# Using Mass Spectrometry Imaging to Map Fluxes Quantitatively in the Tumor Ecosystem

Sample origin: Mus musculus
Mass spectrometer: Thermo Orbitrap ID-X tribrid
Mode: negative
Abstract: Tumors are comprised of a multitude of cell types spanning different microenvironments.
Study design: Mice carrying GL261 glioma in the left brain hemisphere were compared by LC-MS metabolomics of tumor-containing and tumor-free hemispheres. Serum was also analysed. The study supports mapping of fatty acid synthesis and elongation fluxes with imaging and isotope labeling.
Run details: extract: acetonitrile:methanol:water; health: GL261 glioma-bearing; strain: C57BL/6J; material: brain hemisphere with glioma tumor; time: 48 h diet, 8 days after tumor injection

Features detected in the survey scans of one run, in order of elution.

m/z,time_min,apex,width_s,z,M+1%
125.024,1.05,6.0e3,10,-,-
195.066,1.05,5.8e3,10,-,-
157.050,1.05,5.2e3,12,-,-
245.103,1.05,3.8e3,7,-,-
127.040,1.05,3.8e3,9,-,-
213.077,1.05,3.3e3,9,-,-
117.019,1.05,3.3e3,10,-,-
130.931,1.08,2.6e4,7,-,-
125.899,1.08,2.5e4,9,-,-
116.934,1.08,1.2e4,7,-,-
132.929,1.08,1.1e4,7,-,-
96.970,1.08,1.0e4,7,-,-
169.098,1.08,9.7e3,14,-,-
130.051,1.08,7.7e3,7,-,-
175.062,1.08,7.5e3,17,-,-
159.030,1.08,7.0e3,7,-,-
155.002,1.08,6.5e3,16,-,-
142.051,1.08,5.4e3,7,-,-
99.020,1.08,4.8e3,14,-,-
181.050,1.08,4.5e3,9,-,-
91.939,1.08,3.2e3,12,-,-
190.052,1.11,1.6e4,7,-,-
75.008,1.11,6.9e3,11,-,-
748.532,1.11,3.6e3,26,-,-
170.997,1.11,2.9e3,15,-,-
116.928,1.14,2.7e4,11,-,-
194.906,1.14,1.7e4,7,-,-
191.056,1.14,1.2e4,9,-,-
746.514,1.14,1.0e4,38,-,-
99.926,1.14,9.6e3,13,-,-
94.039,1.14,9.3e3,7,-,-
189.056,1.14,6.9e3,6,-,-
192.066,1.14,6.4e3,17,-,-
273.986,1.14,5.0e3,7,-,-
133.052,1.14,4.6e3,6,-,-
132.049,1.14,3.8e3,6,-,-
131.045,1.14,3.6e3,7,-,-
188.045,1.14,3.1e3,9,-,-
291.996,1.14,2.9e3,7,-,-
92.040,1.14,1.7e3,30,-,-
